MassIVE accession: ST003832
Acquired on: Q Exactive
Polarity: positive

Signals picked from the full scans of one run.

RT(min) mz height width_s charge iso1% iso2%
0.69 178.123 8.9e5 37 - - -
1.16 178.123 1.1e6 34 - - -
1.36 118.086 1.1e6 15 - - -
1.44 790.560 1.6e6 15 1 52 48
1.46 904.589 1.8e6 11 1 50 -
1.46 902.393 8.7e5 11 1 66 20
1.46 627.534 8.2e5 11 1 52 -
1.46 869.371 7.6e5 8 1 66 26
1.46 838.558 6.5e5 9 1 61 -
1.49 808.583 1.9e7 20 1 48 -
1.49 832.584 6.6e6 20 1 55 -
1.49 796.619 6.0e6 27 1 49 26
1.49 806.568 4.8e6 20 1 50 -
1.49 836.613 4.8e6 18 1 43 -
1.49 768.551 3.6e6 35 1 51 24
1.49 772.583 2.6e6 29 1 40 -
1.49 772.619 2.4e6 35 1 44 -
1.49 838.628 2.1e6 20 1 46 -
1.49 87.399 2.1e6 5 - - -
1.49 752.556 2.1e6 42 1 54 27
1.49 856.582 2.0e6 18 1 53 -
1.49 766.536 1.7e6 20 1 50 -
1.49 854.567 1.6e6 18 1 68 -
1.49 858.598 1.6e6 18 1 62 -
1.49 724.526 1.5e6 30 1 54 23
1.49 820.620 9.5e5 24 1 58 -
1.49 796.582 9.1e5 24 1 53 -
1.49 654.331 8.3e5 9 1 29 -
1.49 804.552 7.4e5 18 1 57 -
1.49 798.597 7.3e5 20 1 58 -
1.51 760.583 5.4e7 30 1 47 13
1.51 786.599 4.3e7 29 1 54 -
1.51 788.613 2.0e7 36 1 42 11
1.51 810.598 2.0e7 24 1 50 -
1.51 758.567 2.0e7 27 1 46 -
1.51 782.567 1.3e7 26 1 52 -
1.51 784.583 1.2e7 26 1 45 -
1.51 391.284 6.9e6 21 1 28 -
1.51 834.599 5.4e6 20 1 56 -
1.51 768.588 5.2e6 24 1 49 -
1.51 794.603 4.6e6 20 1 51 -
1.51 814.629 3.4e6 32 1 44 17
1.51 830.568 2.7e6 20 1 55 -
1.51 780.552 2.0e6 26 1 55 -
1.51 744.553 1.8e6 36 - - -
1.51 774.635 1.6e6 50 1 62 -
1.51 766.572 1.5e6 26 1 56 -
1.51 149.023 1.4e6 29 1 10 -
1.51 792.589 1.4e6 18 1 61 -
1.51 716.558 1.3e6 30 1 47 -
1.51 860.614 1.0e6 18 1 60 -
1.51 89.842 9.7e5 20 - - -
1.51 750.539 8.3e5 29 1 51 -
1.51 794.567 8.0e5 30 - - -
1.51 800.614 7.3e5 27 1 52 -
1.51 822.635 7.2e5 18 1 49 -
1.54 732.553 2.8e7 30 1 45 17
1.54 746.605 6.7e6 35 1 46 16
1.54 718.573 5.7e6 33 1 46 20
1.54 746.568 3.8e6 36 1 45 13
1.54 84.508 3.1e6 29 1 4 -
1.54 744.589 2.5e6 32 1 47 -
1.54 384.772 2.3e6 18 2 46 -
1.54 87.399 2.3e6 21 - - -
1.54 770.602 2.2e6 26 1 40 -
1.54 81.394 1.7e6 27 - - -
1.54 84.620 1.4e6 29 1 6 -
1.54 87.510 1.2e6 27 - - -
1.54 718.537 1.1e6 35 1 43 -
1.54 84.284 1.1e6 24 - - -
1.54 256.850 1.1e6 23 3 66 -
1.54 87.623 8.3e5 20 1 13 27
1.54 81.505 7.1e5 17 - - -
1.54 86.951 6.7e5 11 - - -
1.56 706.537 4.1e6 32 1 48 12
1.56 730.537 3.5e6 27 1 43 -
1.56 756.551 2.1e6 20 1 44 -
1.56 704.522 1.9e6 26 1 46 -
1.56 754.535 6.3e5 29 1 46 -
1.59 434.312 2.4e6 30 1 25 3
1.59 338.341 2.3e6 23 - - -
1.59 774.598 1.8e6 35 1 56 11
1.59 745.556 8.3e5 35 - - -
1.59 692.557 7.4e5 35 1 47 11
1.61 393.285 1.3e7 29 1 24 3
1.61 376.259 4.6e6 29 1 21 4
1.61 184.073 1.5e6 36 1 8 -
1.61 352.320 8.9e5 27 - - -
1.61 862.625 7.9e5 38 1 60 -
1.61 352.160 7.8e5 18 1 17 -
1.64 243.183 3.4e6 20 2 31 -
1.69 703.573 1.1e7 39 1 45 11
1.69 701.556 1.3e6 30 - - -
1.69 675.542 7.1e5 27 1 40 10
1.72 524.371 1.4e6 32 1 32 7
1.82 178.123 1.1e6 82 - - -
1.84 496.340 7.4e5 35 - - -
1.92 87.399 9.7e5 18 - - -
1.99 228.196 1.2e6 53 - - -
1.99 813.681 7.8e5 54 - - -
2.09 335.105 2.7e6 33 1 17 -
2.09 160.043 1.7e6 35 1 7 5
2.09 176.071 7.5e5 33 1 12 -
2.14 226.180 1.9e6 30 1 16 -
2.14 244.190 1.6e6 24 1 15 -
2.22 157.135 9.5e5 26 1 11 -
2.22 500.141 6.8e5 24 1 16 -
2.30 424.125 2.5e6 20 1 17 4
2.30 440.120 2.2e6 23 1 21 -
2.30 239.149 7.1e5 35 1 13 -
2.42 195.123 2.9e6 29 1 9 -
2.42 601.237 7.5e5 38 1 25 -
2.45 270.108 6.5e5 32 1 12 -
2.47 199.071 1.3e6 24 1 9 -
2.50 302.098 9.6e5 24 1 13 -
2.50 169.134 7.5e5 33 1 9 -
2.60 503.161 6.6e5 48 - - -
2.62 188.055 5.1e6 34 1 8 -
2.62 127.050 1.2e6 30 - - -
2.65 452.120 5.9e5 69 - - -
2.67 502.157 4.0e6 48 - - -
2.67 171.076 3.0e6 28 - - -
2.67 151.097 1.4e6 31 - - -
2.67 519.184 1.1e6 32 1 17 -
2.67 501.161 8.9e5 48 - - -
2.70 470.131 1.2e7 148 1 16 4
2.70 521.084 1.2e7 25 1 29 6
2.70 170.045 8.7e6 40 1 8 1
2.70 469.134 2.9e6 152 - - -
2.70 507.113 1.0e6 51 1 21 -
2.75 228.048 8.6e5 33 1 10 -
2.82 206.066 1.5e6 30 1 8 -
2.82 157.061 8.9e5 28 1 7 -
2.90 134.081 1.0e6 25 1 6 -
2.92 442.136 7.0e6 24 1 15 4
2.92 410.109 4.9e6 25 1 14 3
2.92 123.055 8.1e5 22 - - -
2.92 155.082 7.4e5 36 1 9 -
2.92 90.055 6.7e5 21 - - -
2.95 441.139 1.7e6 24 - - -
2.95 409.113 1.2e6 24 - - -
2.95 447.091 1.1e6 24 1 17 -
2.97 83.060 7.7e5 233 - - -
3.02 144.982 9.8e6 36 1 4 36
3.02 192.087 2.6e6 25 1 8 -
3.05 233.915 4.8e6 18 1 5 87
3.05 237.911 1.0e6 19 - - -
3.07 475.086 1.9e6 80 1 19 4
3.15 187.071 3.0e6 37 1 8 -
3.15 381.131 1.2e6 10 1 15 -
3.17 346.093 7.8e5 10 1 15 -
3.20 326.125 2.2e7 12 1 11 2
3.20 325.129 5.6e6 12 - - -
3.20 309.098 2.9e6 12 1 10 -
3.20 430.098 1.3e6 10 1 13 -
3.20 272.060 1.2e6 30 - - -
3.20 484.164 6.6e5 10 1 16 -
3.20 308.102 6.4e5 12 - - -
3.20 331.080 6.4e5 12 - - -
3.22 288.119 5.3e6 27 1 12 2
3.22 289.091 1.7e6 25 1 12 67
3.22 127.039 1.0e6 21 - - -
3.27 343.130 8.1e5 27 1 14 -
3.30 354.120 5.1e6 19 1 12 2
3.35 169.061 2.4e6 37 1 9 -
3.35 353.123 1.2e6 19 - - -
3.35 398.109 9.7e5 27 - - -
3.37 185.092 1.5e7 31 1 8 -
3.37 113.071 8.7e6 18 1 5 -
3.37 170.081 2.9e6 22 1 9 -
3.37 205.082 2.5e6 43 - - -
3.37 232.154 1.4e6 27 - - -
3.37 167.082 8.4e5 30 1 8 -
3.45 127.087 3.5e6 19 1 7 -
3.47 101.071 1.1e6 43 1 5 -
3.77 252.107 6.1e5 25 - - -
3.85 162.076 8.8e5 46 - - -
3.87 180.087 5.9e7 42 1 7 1
3.92 157.097 1.3e7 21 1 7 -
3.99 130.050 7.5e5 24 - - -
4.02 488.141 1.2e7 46 1 18 -
4.04 143.082 1.6e7 21 1 7 -
4.04 455.118 1.7e6 49 - - -
4.04 343.113 6.1e5 51 1 16 -
4.09 487.145 2.9e6 45 - - -
4.09 335.105 1.2e6 65 1 19 -
4.14 217.082 3.7e6 25 - - -
4.14 199.071 1.1e6 31 1 11 -
4.19 493.097 1.4e6 53 1 19 -
4.19 257.076 1.0e6 51 1 15 -
4.19 173.092 7.7e5 21 - - -
4.19 505.168 6.4e5 52 1 21 -
4.19 387.070 6.3e5 46 - - -
4.22 456.115 7.8e6 49 1 15 -
4.22 382.114 7.0e6 39 1 13 -
4.22 438.104 3.0e6 59 - - -
4.22 442.136 1.9e6 55 1 18 5
4.22 381.118 1.6e6 40 - - -
4.22 437.108 7.6e5 55 - - -
4.27 117.085 4.1e6 22 1 4 -
4.29 426.104 1.9e6 22 - - -
4.32 129.105 3.9e6 6 - - -
4.32 398.109 2.4e6 38 - - -
4.32 409.113 6.5e5 62 - - -
4.34 289.055 6.8e6 33 1 12 2
4.34 470.095 5.8e6 24 1 16 4
4.34 240.071 2.6e6 18 1 8 -
4.34 469.098 1.5e6 28 - - -
4.34 245.026 9.0e5 10 - - -
4.34 205.034 6.8e5 9 - - -
4.36 201.087 1.3e6 50 - - -
4.44 220.118 5.3e6 43 - - -
4.44 410.109 2.6e6 71 - - -
4.44 397.113 6.7e5 38 - - -
4.46 786.599 5.6e6 62 1 53 -
4.46 761.586 4.1e6 65 1 29 7
4.46 732.553 3.6e6 59 1 44 23
4.46 758.567 2.2e6 52 1 49 -
4.46 789.618 2.1e6 62 1 29 5
4.46 808.583 1.5e6 52 1 53 -
4.46 784.583 1.2e6 52 1 50 -
4.46 782.568 1.2e6 52 1 66 -
4.46 464.161 9.5e5 24 1 11 -
4.46 812.614 9.3e5 56 1 54 -
4.46 618.146 9.1e5 16 1 25 -
4.46 628.210 8.4e5 25 1 18 -
4.46 454.134 8.1e5 25 1 29 -
4.46 646.220 7.0e5 18 1 17 -
4.46 706.537 6.7e5 52 1 41 -
4.49 166.086 3.1e7 24 1 10 -
4.49 120.081 1.1e7 24 1 8 -
4.49 172.106 1.7e6 22 - - -
4.49 628.173 9.8e5 18 1 17 -
4.49 126.101 9.7e5 21 - - -
4.49 618.183 6.6e5 25 1 29 -
4.49 282.118 6.3e5 40 - - -
4.51 176.113 4.2e7 24 1 0 -
4.51 129.105 1.8e7 22 - - -
4.51 175.110 3.8e6 24 - - -
4.51 128.101 1.6e6 21 - - -
4.51 245.095 7.6e5 37 - - -
4.59 586.200 7.3e5 22 - - -
4.61 424.125 7.3e5 62 - - -
4.69 148.060 2.3e6 25 - - -
4.71 206.066 3.3e6 64 1 8 -
4.71 601.237 6.2e5 70 - - -
4.81 428.120 5.1e6 52 1 15 -
4.81 148.060 2.7e6 16 1 6 -
4.81 427.123 1.3e6 55 - - -
4.86 132.102 1.4e6 4 - - -
4.86 273.119 7.7e5 25 - - -
4.88 433.075 1.0e6 63 - - -
4.93 132.102 8.7e6 6 - - -
4.96 139.119 3.9e6 6 - - -
4.96 247.092 1.3e6 27 - - -
5.01 139.119 8.0e6 4 - - -
5.03 173.092 2.6e7 21 1 8 1
5.03 155.082 1.1e6 28 1 8 -
5.06 132.102 1.9e7 7 - - -
5.13 132.102 2.6e7 10 1 7 -
5.13 139.119 1.3e7 10 - - -
5.13 542.189 1.7e6 28 1 22 6
5.13 129.066 1.3e6 21 1 6 -
5.13 111.055 1.2e6 19 1 7 -
5.13 308.097 6.8e5 49 1 15 -
5.16 584.199 1.9e6 46 1 26 -
5.16 524.178 1.2e6 51 1 22 -
5.16 591.216 6.6e5 45 1 21 -
5.18 86.096 5.0e6 30 - - -
5.18 616.224 9.5e5 40 1 27 8
5.41 144.982 2.9e6 21 - - -
5.41 204.123 2.2e6 25 - - -
5.56 521.083 2.2e6 64 1 31 8
5.63 120.066 2.5e6 10 - - -
5.63 190.082 1.4e6 31 1 6 -
5.63 138.116 7.6e5 60 - - -
5.66 162.076 3.0e6 37 - - -
5.68 263.076 9.0e5 34 - - -
5.68 556.204 8.8e5 52 1 26 -
5.71 132.102 3.0e7 30 1 7 -
5.71 86.096 7.5e6 30 1 5 -
5.73 120.066 4.4e6 6 - - -
5.81 150.058 3.5e6 6 - - -
5.81 311.167 2.4e6 27 1 8 -
5.81 289.091 7.6e5 57 1 14 -
5.83 139.119 1.6e7 31 - - -
5.83 304.150 6.3e6 28 1 13 2
5.83 144.982 3.1e6 55 - - -
5.83 92.110 2.8e6 33 - - -
5.83 133.105 2.0e6 13 - - -
5.83 124.087 7.1e5 182 - - -
5.85 120.066 1.1e7 7 - - -
5.88 173.056 1.1e7 36 1 8 1
5.88 102.055 9.1e6 7 - - -
5.88 195.038 1.0e6 33 1 7 -
5.93 231.108 1.5e6 19 1 9 6
5.93 328.120 1.5e6 16 1 8 7
5.93 322.106 1.5e6 15 1 11 -
5.93 131.082 1.4e6 37 - - -
5.93 277.102 1.4e6 22 1 18 -
5.93 100.112 8.1e5 133 - - -
5.93 83.060 7.3e5 181 - - -
5.93 377.145 7.2e5 18 1 20 -
5.93 104.071 6.8e5 136 - - -
5.95 150.058 1.1e7 22 - - -
5.95 292.113 6.9e6 19 1 10 2
5.95 205.097 4.7e6 24 - - -
5.95 188.071 4.2e6 24 - - -
5.95 205.082 2.3e6 127 1 9 -
5.95 224.076 8.3e5 57 1 8 -
5.98 199.108 6.2e5 22 - - -
6.03 156.072 1.8e7 27 - - -
6.03 133.032 4.3e6 25 - - -
6.03 155.069 8.7e5 27 - - -
6.03 216.134 8.3e5 22 - - -
6.03 104.053 6.5e5 24 - - -
6.05 138.049 5.2e6 27 - - -
6.05 151.062 6.9e5 25 - - -
6.05 109.063 6.4e5 28 - - -
6.10 203.103 2.6e7 19 1 9 -
6.10 158.068 8.2e5 27 - - -
6.15 120.066 1.6e7 18 1 5 1
6.15 530.152 6.4e5 43 - - -
6.18 138.076 1.4e6 42 1 4 -
6.18 119.082 7.9e5 37 - - -
6.20 102.055 1.9e7 21 1 4 1
6.23 233.077 7.0e5 61 - - -
6.28 222.097 9.0e5 64 1 9 -
6.32 159.076 1.8e6 18 1 7 -
6.32 141.066 1.3e6 19 1 6 -
6.40 102.055 1.3e7 9 - - -
6.60 178.123 6.3e5 29 1 13 -
6.65 102.128 1.7e6 21 1 6 -
6.73 173.056 5.2e6 20 1 7 1
6.73 202.119 3.6e6 32 1 9 -
6.73 195.038 1.3e6 18 1 6 -
6.73 130.086 7.0e5 17 1 10 -
6.73 203.139 6.3e5 18 1 10 -
6.75 307.113 2.6e6 32 1 13 2
6.80 120.066 9.2e6 12 - - -
6.80 292.113 3.5e6 20 1 10 2
6.83 231.108 1.2e6 21 1 9 -
6.90 120.066 1.1e7 12 - - -
6.93 118.086 5.5e6 43 1 6 -
6.93 124.100 3.4e6 18 - - -
6.93 122.084 2.9e6 6 - - -
6.93 174.040 2.2e6 21 1 6 -
6.93 117.074 1.3e6 6 - - -
6.93 77.091 9.0e5 17 - - -
6.98 230.186 3.8e6 11 1 12 -
7.00 116.071 5.9e7 6 - - -
7.03 289.102 7.2e5 16 1 12 -
7.05 88.112 3.4e6 13 1 6 -
7.05 288.118 1.6e6 28 - - -
7.13 165.051 8.2e5 30 1 12 16
7.15 116.071 1.1e8 19 1 6 -
7.15 122.084 1.5e7 15 - - -
7.15 70.065 2.4e6 22 - - -
7.15 170.129 1.1e6 9 1 11 -
7.15 241.154 7.0e5 21 1 17 -
7.18 117.068 7.3e5 22 - - -
7.18 75.075 6.8e5 22 - - -
7.18 226.122 6.2e5 24 - - -
7.20 261.071 9.9e5 44 1 12 -
7.20 479.081 9.8e5 13 1 16 -
7.23 474.125 2.8e6 12 1 19 5
7.23 456.115 2.6e6 10 1 16 4
7.23 554.151 1.5e6 10 1 19 -
7.23 438.104 1.2e6 9 1 16 -
7.23 572.162 8.2e5 10 1 22 -
7.23 687.224 7.9e5 9 1 24 -
7.23 473.128 6.5e5 10 - - -
7.23 455.118 6.1e5 12 - - -
7.25 117.074 5.8e6 10 1 2 -
7.25 396.093 1.7e6 59 1 13 4
7.25 157.061 1.2e6 7 - - -
7.25 261.144 8.2e5 10 1 17 -
7.25 187.108 6.1e5 9 - - -
7.28 462.123 3.9e6 7 1 22 3
7.28 364.087 2.4e6 9 1 14 -
7.28 347.060 1.3e6 9 1 11 -
7.28 405.113 8.0e5 9 1 17 -
7.28 116.074 6.9e5 18 - - -
7.33 234.097 2.4e6 15 1 9 -
7.33 247.092 2.1e6 15 1 10 -
7.33 442.099 2.1e6 30 1 15 4
7.35 120.066 2.8e6 12 - - -
7.38 275.087 6.3e5 24 1 11 -
7.40 424.088 6.5e5 45 1 17 -
7.42 182.081 1.6e7 15 1 10 1
7.42 165.055 3.5e6 13 1 9 -
7.42 136.076 3.4e6 15 1 10 -
7.42 145.100 2.9e6 15 - - -
7.42 123.044 6.3e5 13 1 11 -
7.45 192.108 1.8e7 15 - - -
7.45 174.085 3.2e6 15 - - -
7.45 191.105 1.2e6 12 - - -
7.45 130.068 9.4e5 13 - - -
7.47 378.139 3.7e6 22 1 17 3
7.47 202.119 2.5e6 25 1 8 -
